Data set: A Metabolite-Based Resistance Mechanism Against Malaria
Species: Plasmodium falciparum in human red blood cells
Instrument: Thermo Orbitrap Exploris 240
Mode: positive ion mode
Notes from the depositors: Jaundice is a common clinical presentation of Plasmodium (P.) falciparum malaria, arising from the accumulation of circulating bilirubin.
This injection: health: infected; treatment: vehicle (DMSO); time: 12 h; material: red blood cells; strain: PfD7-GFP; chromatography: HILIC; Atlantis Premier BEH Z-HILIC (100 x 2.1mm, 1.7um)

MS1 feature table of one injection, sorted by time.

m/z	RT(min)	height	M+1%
798.632	15.06	1.5e5	-
837.775	15.06	1.4e5	-
755.149	15.06	8.3e4	-
842.054	15.07	2.3e5	-
779.700	15.07	1.8e5	-
839.777	15.07	1.7e5	-
891.644	15.07	1.5e5	-
88.550	15.07	8.5e4	-
800.102	15.09	2.7e5	-
892.878	15.09	2.2e5	-
802.419	15.09	1.7e5	-
850.559	15.09	1.5e5	-
893.644	15.09	7.6e4	-
891.705	15.11	4.3e5	-
794.631	15.11	2.9e5	-
857.267	15.11	2.3e5	-
837.886	15.11	1.8e5	54
721.526	15.11	1.8e5	-
836.942	15.11	1.7e5	-
721.048	15.11	1.6e5	208
756.400	15.11	1.6e5	-
688.638	15.11	1.4e5	-
798.736	15.11	1.4e5	-
800.473	15.11	1.4e5	-
799.738	15.11	1.2e5	-
850.168	15.12	2.8e5	-
844.273	15.12	2.4e5	-
841.943	15.12	2.1e5	-
838.329	15.12	1.8e5	-
805.582	15.12	1.6e5	-
857.669	15.12	1.5e5	68
888.939	15.12	1.4e5	-
892.411	15.12	1.2e5	-
319.072	15.14	3.0e5	-
796.104	15.14	2.8e5	-
758.600	15.14	2.1e5	-
839.888	15.14	2.0e5	-
896.643	15.14	1.9e5	-
839.333	15.14	1.8e5	-
793.366	15.14	1.7e5	-
894.347	15.14	1.6e5	-
813.110	15.14	1.6e5	-
887.349	15.14	1.5e5	-
802.315	15.14	1.5e5	-
850.335	15.14	1.5e5	-
885.798	15.14	1.4e5	-
893.702	15.14	1.4e5	-
347.228	15.14	1.4e5	-
754.248	15.14	7.3e4	-
798.000	15.15	2.7e5	-
844.218	15.15	2.3e5	92
838.552	15.15	1.9e5	-
794.577	15.15	1.8e5	-
888.879	15.15	1.8e5	-
837.331	15.15	1.6e5	-
805.424	15.15	1.4e5	-
793.155	15.15	1.4e5	-
888.468	15.15	1.2e5	-
795.366	15.15	1.1e5	-
886.644	15.15	1.1e5	-
801.315	15.15	9.0e4	-
889.527	15.17	2.1e5	-
799.891	15.17	1.5e5	-
892.643	15.17	1.5e5	-
848.052	15.17	1.2e5	-
858.115	15.17	1.1e5	-
893.760	15.18	2.3e5	-
779.517	15.18	2.1e5	-
843.110	15.18	1.5e5	-
839.277	15.18	1.4e5	-
892.587	15.18	1.4e5	-
857.168	15.18	1.1e5	-
70.065	15.18	8.9e4	-
64.016	15.20	2.7e5	-
797.789	15.20	1.9e5	-
794.050	15.20	1.9e5	-
882.408	15.20	1.6e5	-
793.208	15.20	1.4e5	-
845.053	15.20	1.3e5	-
802.261	15.20	1.3e5	-
723.478	15.20	1.2e5	-
896.346	15.20	1.2e5	-
845.664	15.20	1.1e5	-
845.885	15.20	1.0e5	-
251.185	15.20	7.2e4	-
797.842	15.21	2.3e5	-
794.684	15.21	2.2e5	-
756.651	15.21	2.2e5	-
723.240	15.21	2.1e5	-
798.737	15.21	1.5e5	-
793.313	15.21	1.2e5	-
837.109	15.21	1.2e5	-
892.469	15.21	1.2e5	-
839.388	15.23	2.1e5	-
894.525	15.23	1.9e5	58
838.386	15.23	1.8e5	-
800.365	15.23	1.5e5	-
890.293	15.23	1.5e5	-
886.877	15.23	1.4e5	-
846.553	15.23	1.2e5	-
836.222	15.23	8.0e4	-
805.845	15.24	1.7e5	-
887.881	15.24	1.6e5	-
887.173	15.24	1.3e5	-
794.473	15.24	1.3e5	-
800.103	15.26	2.2e5	-
798.946	15.26	1.8e5	-
888.408	15.26	1.7e5	-
758.500	15.26	1.6e5	-
723.430	15.26	1.2e5	-
842.997	15.26	1.2e5	-
61.039	15.26	8.2e4	-
850.224	15.27	2.1e5	-
893.936	15.27	1.9e5	-
210.110	15.27	1.4e5	-
887.113	15.27	1.2e5	-
895.290	15.27	1.2e5	-
890.117	15.27	1.1e5	-
893.057	15.29	4.0e5	-
405.009	15.29	2.9e5	-
793.893	15.29	2.3e5	-
839.442	15.29	2.0e5	-
794.366	15.29	1.6e5	-
721.574	15.29	1.4e5	-
758.350	15.29	1.4e5	-
836.775	15.29	1.2e5	-
758.201	15.29	1.1e5	-
896.704	15.31	2.6e5	-
840.832	15.31	2.5e5	-
795.524	15.31	2.1e5	-
844.055	15.31	2.0e5	-
846.607	15.31	1.9e5	-
887.466	15.31	1.9e5	-
857.669	15.31	1.8e5	-
882.465	15.31	1.4e5	-
293.189	15.31	1.4e5	-
886.349	15.31	1.3e5	-
422.035	15.31	1.1e5	-
756.751	15.31	1.1e5	-
688.593	15.31	9.9e4	-
845.774	15.31	9.7e4	-
284.206	15.31	9.1e4	-
584.088	15.32	4.5e5	-
885.465	15.32	2.6e5	-
890.234	15.32	2.0e5	-
896.407	15.32	1.9e5	-
589.043	15.32	1.7e5	-
888.822	15.32	1.5e5	-
98.981	15.32	8.0e4	-
840.277	15.34	4.2e5	-
888.113	15.34	2.6e5	-
800.261	15.34	2.1e5	-
892.351	15.34	1.6e5	-
796.634	15.34	1.2e5	-
804.575	15.34	1.1e5	-
892.644	15.34	9.4e4	-
894.467	15.35	2.0e5	-
885.408	15.35	1.8e5	-
755.000	15.35	1.6e5	-
799.789	15.35	1.5e5	-
892.703	15.35	1.3e5	-
794.578	15.37	1.7e5	-
755.099	15.37	1.7e5	-
756.601	15.37	1.6e5	-
755.150	15.37	1.6e5	-
890.176	15.37	1.4e5	-
848.886	15.37	1.3e5	-
837.219	15.38	1.9e5	-
798.790	15.38	1.5e5	-
800.420	15.38	1.4e5	-
795.420	15.38	1.4e5	-
795.208	15.38	1.3e5	-
758.050	15.38	1.3e5	94
887.055	15.38	1.2e5	-
848.940	15.38	1.2e5	-
896.172	15.38	8.8e4	-
840.110	15.40	2.7e5	-
885.522	15.40	2.0e5	-
794.103	15.40	2.0e5	-
843.220	15.40	1.6e5	-
721.574	15.40	1.3e5	-
845.439	15.40	1.2e5	-
125.986	15.41	3.9e5	-
801.208	15.41	3.0e5	-
721.048	15.41	2.9e5	-
805.635	15.41	1.7e5	-
758.150	15.41	1.6e5	-
843.052	15.41	1.6e5	-
896.818	15.41	1.2e5	-
850.059	15.41	8.2e4	-
850.447	15.43	2.3e5	-
796.684	15.43	2.2e5	-
794.261	15.43	2.1e5	-
839.722	15.43	1.7e5	-
795.316	15.43	1.6e5	-
858.170	15.43	1.6e5	-
844.997	15.43	1.5e5	-
758.001	15.43	1.5e5	-
850.612	15.43	1.4e5	-
759.150	15.44	2.4e5	-
